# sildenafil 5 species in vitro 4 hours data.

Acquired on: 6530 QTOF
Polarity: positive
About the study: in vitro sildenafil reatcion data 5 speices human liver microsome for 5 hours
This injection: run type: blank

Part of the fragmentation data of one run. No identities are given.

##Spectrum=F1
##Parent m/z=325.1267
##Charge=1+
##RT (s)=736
m/e	abundance
112.878	12.1
112.933	5.2
112.969	16.1
129.950	26.3
140.954	10.6
148.060	49.1
160.916	56.2
162.906	24.4
199.161	19.9
199.995	6.9
202.907	100.0
204.906	10.8
206.111	63.1
206.175	4.9
209.861	16.0
214.118	12.9
222.875	6.6
241.037	14.6

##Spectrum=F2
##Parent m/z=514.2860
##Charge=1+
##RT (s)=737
m/e	abundance
100.042	56.9
167.044	5.5
198.945	53.0
199.120	6.8
268.850	25.1
300.010	100.0
300.283	5.4
311.823	43.3
312.053	7.8
321.768	10.7
325.895	7.5
348.299	21.4
355.736	50.7
386.191	24.6
392.311	5.4
420.141	26.8
451.421	6.5
507.032	7.6

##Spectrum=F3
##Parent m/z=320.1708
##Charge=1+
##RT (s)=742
m/e	abundance
100.048	100.0
103.003	26.6
105.072	19.6
107.092	20.8
113.028	25.6
125.057	26.5
125.099	5.4
126.056	16.1
140.959	7.7
184.895	13.2
194.868	13.0
198.926	21.2
199.863	16.6
202.899	40.6
220.930	13.8
220.968	9.0
258.261	5.7
263.849	12.4

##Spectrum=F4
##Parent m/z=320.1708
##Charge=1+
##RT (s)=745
m/e	abundance
100.044	37.1
100.990	9.2
115.084	5.9
121.088	11.4
152.913	10.1
156.985	27.7
158.912	17.1
174.998	59.6
182.905	100.0
184.920	28.6
188.912	17.9
193.074	14.3
202.907	81.3
214.861	5.9
216.176	7.8
216.864	6.8
220.921	14.5
262.887	8.6

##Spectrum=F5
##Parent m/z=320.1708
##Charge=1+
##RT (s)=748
m/e	abundance
100.045	100.0
114.960	4.1
126.872	18.7
141.962	8.9
147.837	7.5
152.903	33.7
156.951	16.8
156.986	5.3
168.904	6.4
180.928	12.8
193.091	22.1
202.077	6.4
202.906	49.9
202.982	6.4
233.203	5.9
234.102	12.3
260.894	5.5
317.090	8.9

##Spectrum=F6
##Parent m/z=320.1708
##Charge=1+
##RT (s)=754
m/e	abundance
121.098	77.4
125.054	11.3
125.105	10.6
134.913	28.4
136.931	20.0
140.956	17.9
142.050	31.3
142.107	8.3
160.958	20.9
162.036	21.9
182.898	18.6
182.930	7.9
184.912	45.2
196.960	7.9
199.925	42.8
202.910	100.0
220.922	42.6
299.288	15.3

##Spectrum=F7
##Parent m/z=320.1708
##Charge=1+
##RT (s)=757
m/e	abundance
100.008	6.7
100.043	100.0
100.128	6.5
100.940	12.7
101.017	19.2
113.023	14.0
120.955	10.3
120.991	8.4
124.855	53.6
125.058	19.9
135.101	6.7
144.076	5.7
144.925	9.1
182.786	5.6
183.917	22.6
184.899	33.8
202.909	38.5
244.875	16.9

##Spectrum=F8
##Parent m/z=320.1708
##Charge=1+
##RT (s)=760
m/e	abundance
100.047	100.0
102.046	28.2
119.029	17.4
125.061	16.3
139.885	10.4
150.904	7.2
158.917	18.5
172.942	3.8
172.970	5.5
184.891	8.7
186.915	25.5
189.064	9.4
192.031	4.5
193.173	3.5
202.910	55.6
203.162	4.5
220.917	14.6

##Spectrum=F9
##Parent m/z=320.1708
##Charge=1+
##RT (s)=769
m/e	abundance
100.049	71.2
108.090	11.5
108.118	6.5
125.062	100.0
157.116	36.9
184.882	7.6
202.907	59.5
204.873	11.8
220.922	27.7
223.920	22.1
228.266	7.4
232.865	35.2
232.975	9.0
235.227	4.9
254.930	4.9
256.819	20.5
269.877	4.9
274.848	13.0

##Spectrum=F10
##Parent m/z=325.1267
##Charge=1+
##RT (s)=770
m/e	abundance
110.881	26.0
114.985	14.3
123.057	56.0
136.870	7.8
156.906	57.8
158.917	6.6
160.923	11.0
184.900	23.1
186.920	13.3
200.921	41.3
220.917	100.0
231.201	6.2
246.891	17.4
247.734	8.0
248.085	6.7
262.870	7.7
262.972	6.6
282.344	10.2

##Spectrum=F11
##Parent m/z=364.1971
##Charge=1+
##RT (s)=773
m/e	abundance
100.049	41.1
121.957	18.6
121.989	11.5
136.067	24.6
136.106	13.5
141.104	48.6
153.912	20.0
171.013	32.7
192.883	16.5
214.850	100.0
232.863	28.0
242.761	21.5
242.803	53.0
242.856	16.4
258.867	13.5
270.844	10.0
272.791	13.3
304.147	38.0

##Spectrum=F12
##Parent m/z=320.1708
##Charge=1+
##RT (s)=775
m/e	abundance
100.011	7.5
100.045	100.0
101.877	12.3
107.088	14.8
122.938	9.0
123.079	5.5
127.836	4.8
144.921	39.1
172.884	14.4
182.895	4.8
186.910	13.7
191.122	4.9
202.910	35.6
220.919	45.9
222.900	6.8
272.857	5.5
308.791	13.9
313.677	4.4

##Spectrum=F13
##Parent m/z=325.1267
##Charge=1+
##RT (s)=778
m/e	abundance
106.961	8.6
112.993	10.3
114.987	15.8
121.162	6.3
123.142	6.8
138.013	16.4
140.951	34.3
155.971	26.5
184.926	18.5
184.958	14.7
202.909	61.5
202.990	6.9
220.922	100.0
221.127	8.8
222.862	29.9
222.905	7.8
253.242	7.7
287.740	21.6

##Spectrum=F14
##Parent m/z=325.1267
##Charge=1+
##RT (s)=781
m/e	abundance
110.970	35.8
114.092	98.9
116.061	31.8
132.962	100.0
144.925	33.2
147.008	61.8
159.062	25.3
159.901	51.4
160.936	23.3
178.895	44.2
194.881	53.8
202.902	27.4
202.949	21.1
218.851	37.0
244.872	84.2
249.093	55.3
251.047	30.8
278.852	60.8

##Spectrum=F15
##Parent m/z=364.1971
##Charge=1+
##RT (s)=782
m/e	abundance
124.027	15.4
134.892	67.9
144.065	9.8
170.152	24.2
186.075	18.4
190.854	5.5
192.099	20.6
198.928	79.9
201.099	29.2
202.930	10.4
207.889	13.7
214.858	100.0
236.757	5.2
242.906	5.2
274.842	15.6
290.221	6.3

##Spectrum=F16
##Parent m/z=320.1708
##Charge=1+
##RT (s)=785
m/e	abundance
100.047	100.0
101.051	8.9
105.071	6.3
119.051	18.8
120.959	6.7
124.958	7.4
125.057	9.0
136.931	14.7
140.961	5.9
158.926	17.3
173.036	8.0
183.899	4.8
186.911	4.9
188.919	15.7
198.932	13.9
202.896	24.7
220.921	3.1
256.817	8.2

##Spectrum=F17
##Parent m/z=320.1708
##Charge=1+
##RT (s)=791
m/e	abundance
100.046	100.0
101.043	6.3
109.065	35.4
122.961	7.5
125.071	5.3
138.964	7.7
145.094	5.8
147.092	7.3
184.889	28.3
186.910	12.5
188.075	12.5
202.909	19.6
216.885	56.8
220.914	16.8
220.961	10.1
271.987	5.2
274.081	24.9
286.791	6.2

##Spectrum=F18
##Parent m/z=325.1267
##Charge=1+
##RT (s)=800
m/e	abundance
122.969	20.2
130.164	8.3
131.081	34.4
152.926	9.9
178.896	22.3
201.916	100.0
202.902	7.1
203.073	23.1
204.932	17.8
206.103	16.2
215.864	27.1
220.916	15.6
226.851	14.2
244.871	7.9
249.087	24.7
251.823	14.8
259.059	10.0
282.883	27.5

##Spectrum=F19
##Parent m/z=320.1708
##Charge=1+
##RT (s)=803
m/e	abundance
100.046	100.0
101.043	19.0
102.053	22.6
104.935	41.3
122.956	11.5
125.056	50.2
157.040	8.8
158.955	8.3
159.032	7.1
168.903	23.1
173.025	24.1
198.930	9.0
199.926	7.2
202.904	50.8
214.854	44.0
220.918	9.0
227.992	11.2
316.103	13.5

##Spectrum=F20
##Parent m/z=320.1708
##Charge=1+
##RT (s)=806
m/e	abundance
100.047	91.6
101.054	14.1
102.876	6.0
134.902	15.0
136.967	13.8
160.859	9.6
176.904	30.4
180.918	17.8
183.912	38.7
186.831	6.8
197.970	32.3
202.910	100.0
203.014	7.5
204.053	5.9
220.914	17.2
225.060	16.3
256.826	22.5
306.676	6.6

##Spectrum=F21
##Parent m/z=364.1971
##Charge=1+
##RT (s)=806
m/e	abundance
103.010	42.6
124.986	16.9
129.952	38.2
132.889	20.8
136.062	22.6
159.906	27.5
160.925	17.5
171.040	32.4
186.843	21.8
214.862	18.6
215.854	51.0
220.911	19.7
228.064	84.7
230.870	39.1
232.868	100.0
240.828	25.6
248.118	22.3
249.893	43.4

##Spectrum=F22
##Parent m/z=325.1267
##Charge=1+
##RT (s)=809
m/e	abundance
100.929	28.6
108.082	47.8
113.072	30.0
129.065	32.8
131.995	19.3
152.966	71.6
153.001	18.5
162.910	34.6
176.892	100.0
192.885	25.8
200.904	39.9
202.907	41.3
202.963	8.3
204.903	45.5
204.976	14.4
214.864	11.3
220.920	71.6
222.243	16.9

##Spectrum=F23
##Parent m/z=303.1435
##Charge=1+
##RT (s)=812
m/e	abundance
108.971	14.4
115.953	33.5
119.087	57.6
119.123	16.8
119.154	14.3
124.103	11.9
129.981	16.6
151.033	26.8
159.973	40.2
165.066	14.2
171.002	19.1
171.043	100.0
182.926	61.5
198.068	57.2
240.850	98.6

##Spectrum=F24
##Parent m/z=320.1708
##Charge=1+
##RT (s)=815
m/e	abundance
100.046	100.0
101.048	27.6
105.064	13.4
128.939	23.6
161.104	11.1
162.919	12.1
163.099	12.4
179.876	13.3
183.144	28.4
198.930	15.9
200.912	16.8
201.917	15.2
202.929	12.0
204.910	13.1
220.921	15.7
221.963	12.8
256.108	15.8
256.830	13.5

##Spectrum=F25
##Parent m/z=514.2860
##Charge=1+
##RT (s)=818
m/e	abundance
160.075	3.2
160.917	100.0
161.013	16.5
161.066	21.6
161.140	3.5
161.169	5.4
203.090	18.2
214.060	5.8
228.948	3.1
282.786	3.9
315.150	13.1
315.216	3.1
359.219	8.2
359.989	5.3
363.756	21.2
398.801	4.7
457.164	8.1

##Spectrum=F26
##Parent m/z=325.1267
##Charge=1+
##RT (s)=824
m/e	abundance
111.084	19.6
111.104	17.9
111.145	10.6
113.058	29.3
119.084	39.5
126.884	9.6
172.860	25.3
186.913	21.3
196.895	16.5
202.908	78.5
215.873	24.2
220.914	36.3
222.914	29.2
222.959	10.3
234.957	11.8
245.146	13.5
259.071	100.0
262.874	11.0

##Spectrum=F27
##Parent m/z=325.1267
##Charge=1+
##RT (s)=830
m/e	abundance
105.862	9.6
111.978	36.0
118.918	32.0
124.890	26.7
140.946	41.4
141.010	9.4
150.915	14.0
151.098	15.0
158.967	14.8
159.908	18.4
184.898	10.6
193.100	41.0
202.904	68.8
212.881	15.8
214.853	100.0
220.916	17.4
229.981	33.9
256.959	11.0

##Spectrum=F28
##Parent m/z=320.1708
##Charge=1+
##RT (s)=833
m/e	abundance
100.049	100.0
102.032	8.3
124.077	21.3
125.067	14.9
125.959	39.4
140.961	42.7
140.999	7.4
160.928	58.2
179.081	29.7
182.097	17.2
184.895	25.0
197.994	36.8
198.849	15.8
198.920	19.7
202.909	39.5
215.938	7.4
222.140	7.7
266.007	14.8

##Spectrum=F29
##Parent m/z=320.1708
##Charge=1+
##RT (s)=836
m/e	abundance
100.047	100.0
100.076	38.6
101.051	17.4
103.015	27.0
109.025	11.2
115.052	29.3
135.857	18.4
145.065	61.2
148.904	8.6
160.913	6.9
184.908	24.4
186.912	17.2
198.918	29.4
202.916	47.2
214.854	8.6
217.043	19.0
242.063	7.7
246.893	11.5

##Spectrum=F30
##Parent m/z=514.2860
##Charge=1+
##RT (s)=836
m/e	abundance
131.080	9.0
134.106	32.2
152.072	100.0
203.945	5.2
273.273	10.0
297.719	5.1
311.193	5.0
325.108	5.3
326.944	5.6
347.164	13.2
364.892	5.0
397.361	5.2
441.948	5.6

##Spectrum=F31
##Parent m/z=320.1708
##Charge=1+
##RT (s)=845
m/e	abundance
100.048	100.0
101.047	70.9
107.079	41.2
114.944	34.7
114.977	9.1
120.952	26.1
121.029	10.1
128.912	20.2
136.042	16.3
139.039	16.9
149.919	16.3
159.902	26.2
184.894	47.4
185.968	8.7
200.918	13.4
202.912	80.5
214.848	12.1
220.918	16.6

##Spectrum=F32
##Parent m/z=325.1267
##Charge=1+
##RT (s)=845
m/e	abundance
124.954	15.8
126.949	35.2
129.950	61.7
135.070	6.1
145.093	12.4
146.950	10.8
152.902	9.1
162.897	11.1
202.908	100.0
203.232	10.6
220.878	26.7
220.925	6.7
221.879	8.9
231.857	9.1
233.864	30.9
254.788	4.9
256.864	5.9
270.141	11.2

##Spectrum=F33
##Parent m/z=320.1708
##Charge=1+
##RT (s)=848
m/e	abundance
100.050	100.0
116.896	16.5
125.058	48.0
126.059	10.0
134.089	60.7
155.036	24.4
171.962	4.8
177.904	35.2
181.828	12.6
181.858	5.5
184.902	22.4
186.154	6.5
195.223	5.0
198.927	10.7
202.913	32.1
217.045	5.9
276.310	4.8
313.987	4.8

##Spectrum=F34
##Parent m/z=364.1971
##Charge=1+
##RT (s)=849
m/e	abundance
100.084	23.7
119.041	28.5
125.976	71.7
133.058	55.0
133.095	17.7
136.066	31.4
158.892	51.0
159.074	78.1
170.079	15.5
202.911	97.9
205.847	39.9
214.861	41.7
214.915	17.6
224.896	15.7
232.872	100.0
260.841	71.8
274.836	38.0
276.081	22.8

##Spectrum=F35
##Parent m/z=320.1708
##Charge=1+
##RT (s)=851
m/e	abundance
100.046	59.5
100.984	11.7
118.085	10.9
118.117	8.2
148.071	8.5
148.109	6.4
165.070	14.7
179.048	7.2
183.921	23.7
184.896	9.9
204.951	25.3
209.864	51.5
220.915	100.0
228.869	9.3
244.005	31.3
244.883	10.0
253.187	5.5
262.091	9.0

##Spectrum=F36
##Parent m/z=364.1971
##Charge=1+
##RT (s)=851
m/e	abundance
100.044	92.8
108.050	19.6
109.043	100.0
114.967	9.3
120.036	20.6
136.058	67.3
184.111	15.5
193.031	36.1
202.927	30.2
214.857	45.2
232.749	11.4
232.864	33.3
232.928	8.8
243.089	29.0
259.908	8.4
289.835	36.0
289.889	10.3
304.204	8.2

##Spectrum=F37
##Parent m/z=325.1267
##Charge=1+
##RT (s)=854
m/e	abundance
101.970	13.3
107.052	17.2
123.075	50.3
123.105	24.3
127.884	9.4
140.952	17.6
152.054	10.2
162.161	14.5
170.049	8.9
176.884	75.1
183.064	31.0
186.906	14.7
188.902	71.9
202.075	23.5
202.913	100.0
220.915	39.6
248.122	25.3
255.115	9.3

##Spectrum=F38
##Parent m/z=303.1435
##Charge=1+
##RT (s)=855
m/e	abundance
105.069	45.7
107.083	56.8
107.121	7.5
118.916	28.7
131.079	23.6
133.070	25.5
133.103	12.2
135.079	24.2
142.909	24.5
142.971	27.6
145.087	9.6
145.909	21.3
155.045	23.6
155.097	6.9
157.025	26.6
182.906	100.0
186.902	19.2
240.859	23.3

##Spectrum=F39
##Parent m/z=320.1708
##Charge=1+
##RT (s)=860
m/e	abundance
100.010	38.3
100.048	100.0
101.060	16.8
104.951	58.6
104.998	7.0
106.077	13.4
116.978	7.8
117.052	19.0
145.071	26.6
145.102	12.7
155.892	45.9
155.952	6.2
162.045	16.3
163.071	10.7
164.904	18.6
198.925	38.1
202.905	54.8
220.916	47.4

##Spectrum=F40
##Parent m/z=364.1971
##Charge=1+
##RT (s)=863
m/e	abundance
107.144	15.0
108.039	27.1
109.088	53.1
110.024	19.8
110.083	20.3
152.913	26.9
194.073	18.3
197.094	73.5
202.909	87.8
213.877	49.0
214.855	90.4
216.790	18.1
219.124	30.6
232.883	100.0
256.840	99.4
260.861	24.6
276.092	58.5
289.095	23.0

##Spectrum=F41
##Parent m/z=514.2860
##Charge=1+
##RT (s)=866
m/e	abundance
117.053	27.8
140.070	54.5
159.096	14.6
187.088	19.6
192.802	54.9
214.069	11.9
233.089	27.3
253.148	46.0
258.866	18.2
288.146	11.9
322.874	13.6
354.839	55.2
355.145	41.6
359.852	12.2
399.737	100.0
399.810	18.2
448.980	12.8
486.088	13.8

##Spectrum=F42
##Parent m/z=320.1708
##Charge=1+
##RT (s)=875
m/e	abundance
100.048	100.0
125.057	50.4
133.095	20.4
133.974	5.1
136.929	5.0
154.968	38.3
159.929	6.3
169.969	17.5
174.127	12.7
189.120	6.5
197.871	24.2
198.933	14.2
202.916	60.3
234.139	15.1
240.871	20.6
316.749	5.6
316.803	5.5
317.825	5.0

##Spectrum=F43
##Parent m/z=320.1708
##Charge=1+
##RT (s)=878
m/e	abundance
100.047	18.7
115.983	12.2
120.952	6.8
131.000	10.0
144.978	14.6
183.920	10.1
188.904	19.3
194.213	4.3
197.848	27.9
200.984	9.0
202.906	100.0
205.097	7.2
219.869	26.6
223.167	5.2
251.942	14.5
256.832	20.9
274.832	8.1
276.262	7.1

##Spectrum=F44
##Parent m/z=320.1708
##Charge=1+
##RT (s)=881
m/e	abundance
100.050	100.0
101.058	11.7
105.086	5.8
114.066	7.5
133.980	27.1
157.089	4.2
158.116	9.2
159.003	4.2
159.951	29.2
161.092	30.2
198.852	59.2
198.958	4.3
220.921	19.2
220.997	5.8
253.898	4.3
267.990	4.2
311.124	4.4

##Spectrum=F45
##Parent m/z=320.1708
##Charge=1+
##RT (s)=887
m/e	abundance
100.048	30.7
103.953	17.1
103.994	4.8
105.069	6.7
107.022	4.8
118.089	32.6
120.081	6.1
125.062	100.0
129.103	22.2
132.012	27.1
134.896	18.9
152.904	10.8
157.100	18.5
164.023	6.1
168.902	17.6
172.945	7.1
202.908	10.7
220.912	4.7

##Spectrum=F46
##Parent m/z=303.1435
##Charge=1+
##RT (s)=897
m/e	abundance
116.075	41.3
119.089	100.0
120.951	50.2
121.096	68.2
123.076	29.9
129.009	19.1
140.955	37.3
145.018	40.9
145.066	8.4
155.082	26.2
162.904	47.3
172.894	8.4
191.062	8.4
197.852	21.0
202.027	41.1
207.913	18.9
241.178	13.5
292.843	9.5

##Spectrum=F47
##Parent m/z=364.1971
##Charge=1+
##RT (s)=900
m/e	abundance
100.047	100.0
101.053	54.0
111.089	47.9
129.967	50.8
136.931	35.9
152.908	50.8
176.953	23.4
208.195	17.0
216.075	10.2
220.080	16.9
220.918	40.6
227.029	7.4
232.858	47.1
241.226	8.5
275.153	40.4
275.210	10.9
276.825	24.4
303.797	6.8

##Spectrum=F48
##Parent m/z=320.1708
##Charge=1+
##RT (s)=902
m/e	abundance
100.046	100.0
107.085	13.5
107.117	6.3
112.049	15.2
119.082	15.1
125.061	5.9
144.923	7.1
158.926	9.6
169.059	5.4
174.908	9.4
182.901	34.8
202.913	10.9
202.948	3.6
220.893	9.5
230.771	8.2
244.024	14.9
254.943	19.6
255.041	3.7

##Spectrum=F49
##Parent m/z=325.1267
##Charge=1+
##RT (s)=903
m/e	abundance
108.998	15.9
121.060	25.3
123.042	48.5
140.946	12.7
154.866	9.5
184.903	12.7
193.850	46.3
198.099	11.2
200.927	13.2
202.900	100.0
203.022	6.3
204.926	12.8
204.954	6.4
216.856	41.0
220.920	23.2
220.974	6.4
252.714	7.4
273.822	6.3

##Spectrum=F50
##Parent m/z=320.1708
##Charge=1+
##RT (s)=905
m/e	abundance
100.049	100.0
134.890	11.7
143.089	14.8
172.930	50.0
184.900	17.0
190.108	12.8
197.943	22.7
198.923	5.9
202.905	35.0
202.943	14.2
214.857	6.6
220.921	70.1
226.977	3.9
256.834	7.7
279.851	3.9
288.682	5.1
293.762	3.9
317.066	4.1

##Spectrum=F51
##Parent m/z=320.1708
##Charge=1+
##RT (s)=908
m/e	abundance
100.049	100.0
107.082	4.6
113.043	5.7
125.068	28.6
144.919	7.9
155.989	6.1
156.026	20.1
168.900	24.7
176.923	13.2
180.929	5.5
190.910	16.7
191.066	14.1
202.907	17.6
204.100	11.8
206.069	10.2
221.116	7.3
224.786	3.6
238.854	13.1

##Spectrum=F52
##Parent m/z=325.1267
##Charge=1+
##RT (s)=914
m/e	abundance
109.001	5.1
134.910	30.0
136.925	26.2
140.111	7.2
149.078	100.0
158.893	31.2
159.110	34.9
159.148	11.4
161.838	5.2
164.886	11.1
166.951	13.7
191.970	5.2
202.851	6.1
202.904	57.9
204.882	22.0
207.830	5.1
227.012	5.3
248.293	6.3

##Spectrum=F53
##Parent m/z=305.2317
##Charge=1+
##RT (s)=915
m/e	abundance
105.036	5.6
108.088	10.8
122.104	40.4
128.998	8.6
133.024	22.2
136.868	21.8
138.976	28.2
142.037	21.9
146.031	76.8
147.023	31.2
150.930	7.6
160.114	24.5
162.066	71.4
174.029	46.6
199.822	6.7
217.046	100.0
226.185	8.7
229.039	54.9

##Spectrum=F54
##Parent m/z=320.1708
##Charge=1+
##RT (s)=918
m/e	abundance
100.050	100.0
118.089	13.6
157.970	23.0
159.903	12.5
161.205	4.8
180.932	15.9
183.118	3.6
185.036	3.7
188.918	24.4
198.932	6.5
202.901	57.6
214.854	6.5
216.139	16.5
246.069	3.6
253.833	10.6
259.903	3.2
260.986	4.8
297.967	3.5

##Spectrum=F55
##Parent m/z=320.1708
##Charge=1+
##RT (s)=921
m/e	abundance
100.047	100.0
107.051	13.6
111.060	18.4
118.920	8.2
119.088	17.2
120.951	21.9
136.936	11.1
152.904	26.1
156.964	10.9
157.871	32.8
169.084	11.0
184.896	6.8
198.969	20.9
202.907	11.7
204.919	14.7
248.247	5.0
259.113	14.8
274.836	6.7

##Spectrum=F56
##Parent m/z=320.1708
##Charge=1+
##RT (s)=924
m/e	abundance
100.049	100.0
101.042	7.9
106.947	40.6
123.050	10.4
123.154	7.8
125.056	11.7
126.061	11.8
136.066	14.3
171.066	29.6
174.887	25.0
180.919	6.3
184.913	6.2
202.907	58.1
204.986	11.8
206.906	21.9
240.856	8.1
256.829	25.7
275.064	29.7

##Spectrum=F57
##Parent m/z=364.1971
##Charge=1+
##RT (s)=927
m/e	abundance
100.057	14.2
109.046	43.5
117.067	13.0
136.060	78.2
136.105	17.0
137.112	59.3
143.927	13.0
148.903	32.3
172.106	100.0
187.929	35.1
191.085	11.5
198.007	43.9
198.077	12.6
205.838	29.2
210.892	15.5
213.875	14.6
220.929	49.9
258.154	22.1

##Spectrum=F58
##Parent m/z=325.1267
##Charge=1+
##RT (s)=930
m/e	abundance
100.077	8.6
103.016	12.5
116.045	23.5
134.895	57.4
134.988	7.4
136.927	25.0
140.072	24.6
150.978	21.4
169.903	9.6
202.167	6.4
202.903	100.0
203.071	9.7
203.820	11.9
209.791	6.4
220.882	17.2
220.946	7.5
262.891	20.3
285.249	6.4

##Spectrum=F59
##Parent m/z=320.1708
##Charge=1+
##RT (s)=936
m/e	abundance
100.050	100.0
100.111	3.1
100.934	11.1
101.058	21.4
102.937	3.9
114.967	3.8
125.050	10.0
138.871	7.1
171.060	5.8
190.879	3.2
198.933	9.6
200.923	10.2
202.920	18.7
257.817	10.3

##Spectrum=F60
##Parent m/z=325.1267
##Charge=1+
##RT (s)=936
m/e	abundance
106.974	41.1
110.968	100.0
111.102	5.9
112.873	17.2
122.970	20.7
129.957	23.2
152.898	7.8
176.939	23.9
190.181	6.9
193.089	16.7
202.911	48.1
202.981	6.1
219.004	11.5
230.112	5.2
248.870	4.9
249.737	6.9
262.870	12.7
284.895	19.9

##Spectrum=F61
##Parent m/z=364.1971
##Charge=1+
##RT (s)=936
m/e	abundance
136.062	100.0
136.871	16.7
140.041	47.5
145.010	43.6
152.903	46.1
177.048	28.9
177.089	12.0
186.913	33.9
206.108	8.8
206.985	14.9
207.020	8.8
208.080	17.7
214.854	31.6
232.875	15.7
257.824	6.8
273.216	7.7
280.896	15.2
328.894	16.5

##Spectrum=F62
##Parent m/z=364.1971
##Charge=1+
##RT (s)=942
m/e	abundance
100.042	100.0
101.048	45.7
136.059	70.3
144.922	47.3
144.963	18.2
162.907	27.7
176.988	42.1
178.957	23.3
205.112	76.3
213.195	14.8
220.913	58.2
238.877	62.9
241.095	27.9
245.891	21.9
253.143	32.7
260.906	27.3
322.830	86.1
322.918	17.4

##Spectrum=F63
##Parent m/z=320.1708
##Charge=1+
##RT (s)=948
m/e	abundance
100.048	100.0
101.058	15.3
101.966	3.4
125.055	9.6
128.014	4.8
140.960	11.2
145.023	13.8
150.933	6.3
152.948	6.6
152.968	4.9
165.083	13.4
165.127	4.7
172.926	8.8
184.901	18.3
197.850	5.3
198.930	20.3
202.905	10.6

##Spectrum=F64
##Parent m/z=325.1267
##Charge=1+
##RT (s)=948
m/e	abundance
111.048	41.0
115.071	12.2
118.908	20.2
118.933	12.5
123.079	55.4
145.101	60.9
172.948	21.2
173.894	14.6
178.951	74.1
180.928	27.9
182.930	15.9
188.911	42.2
202.899	100.0
202.940	17.7
214.845	44.3
228.871	31.1
250.121	29.2
284.798	34.7

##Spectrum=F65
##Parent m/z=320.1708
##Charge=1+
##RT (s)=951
m/e	abundance
100.045	100.0
100.072	23.1
101.057	55.5
101.103	6.0
107.055	16.3
125.056	31.3
125.114	5.4
130.890	43.1
130.939	33.6
134.961	30.6
180.107	24.7
182.088	9.5
185.920	8.2
197.846	17.8
199.927	20.1
202.905	65.4
209.888	5.3
215.873	17.4

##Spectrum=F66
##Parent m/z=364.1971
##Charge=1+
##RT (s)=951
m/e	abundance
100.047	63.8
101.052	7.2
101.073	6.5
107.083	8.3
142.069	5.1
175.116	22.8
180.195	7.2
192.879	15.1
202.914	7.3
214.857	100.0
215.854	5.1
220.932	12.8
242.879	18.0
256.822	17.9
274.841	6.6
306.851	5.4
337.246	6.1

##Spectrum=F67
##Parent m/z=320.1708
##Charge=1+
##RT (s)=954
m/e	abundance
100.047	100.0
101.048	52.8
101.122	7.1
105.070	22.3
109.066	5.6
140.979	7.9
170.890	4.9
173.066	15.8
182.075	4.7
184.929	7.1
185.092	4.7
198.927	20.0
202.903	8.8
214.866	10.6
230.866	15.0
248.989	5.0

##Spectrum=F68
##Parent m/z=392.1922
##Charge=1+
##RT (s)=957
m/e	abundance
100.047	36.2
101.078	12.5
105.070	17.7
118.083	18.0
121.103	31.6
136.058	100.0
150.054	27.1
167.090	11.3
175.039	23.0
182.050	61.0
182.102	11.3
198.926	41.9
207.003	26.4
232.872	12.1
237.160	79.9
260.830	30.4
263.184	9.2
274.834	22.2

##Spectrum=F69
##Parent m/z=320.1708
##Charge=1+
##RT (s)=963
m/e	abundance
100.048	100.0
101.050	12.9
123.062	22.5
149.108	20.8
174.895	5.8
177.883	11.0
180.915	22.7
180.955	11.7
184.112	9.8
184.898	13.8
189.058	13.1
189.962	8.7
215.872	20.3
215.928	5.2
232.862	23.6
240.828	17.9
240.863	8.6
264.143	12.7

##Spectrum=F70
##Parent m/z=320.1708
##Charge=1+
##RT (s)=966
m/e	abundance
100.048	100.0
100.931	46.5
130.896	29.4
135.878	5.2
136.061	6.4
140.910	10.3
165.868	4.7
172.912	21.7
175.976	6.8
180.906	22.7
180.934	12.0
184.904	12.0
197.136	5.5
202.908	38.6
206.057	30.1
214.858	10.7
266.880	5.2
303.177	6.5

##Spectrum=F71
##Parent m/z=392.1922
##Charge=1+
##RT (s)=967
m/e	abundance
100.048	76.4
101.050	25.4
110.063	17.8
131.069	17.2
136.940	10.0
137.063	100.0
147.119	8.0
149.053	44.5
150.072	7.3
159.110	19.3
167.065	11.2
217.102	14.0
219.010	7.8
220.927	10.5
250.114	37.1
271.875	8.7
274.838	23.4
312.057	5.6

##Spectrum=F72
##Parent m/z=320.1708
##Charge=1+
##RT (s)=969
m/e	abundance
100.045	100.0
111.038	17.8
112.120	7.7
124.054	16.5
125.057	23.3
148.906	39.2
160.102	12.2
164.913	9.0
178.904	12.7
178.946	6.9
180.920	19.3
180.955	5.4
197.852	19.1
202.901	27.7
204.133	5.4
214.863	10.4
261.072	5.3
309.176	9.3

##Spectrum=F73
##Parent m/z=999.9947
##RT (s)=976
m/e	abundance
341.818	4.0
357.178	14.6
366.424	8.2
454.339	4.4
536.411	5.1
588.293	7.3
600.799	3.7
632.814	3.9
669.727	4.5
756.643	11.1
803.409	75.2
803.648	4.5
805.738	8.0
825.404	3.7
907.889	4.4
935.591	5.1
973.837	100.0
974.224	5.1

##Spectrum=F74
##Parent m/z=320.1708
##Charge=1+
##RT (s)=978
m/e	abundance
100.055	14.4
115.921	9.3
128.044	21.6
129.052	20.4
140.955	9.5
144.918	34.6
145.100	34.9
146.062	39.2
150.832	7.3
155.903	45.3
169.095	18.3
172.891	6.3
180.064	6.2
188.812	15.7
202.907	100.0
239.947	30.9
259.899	7.4
265.102	6.2
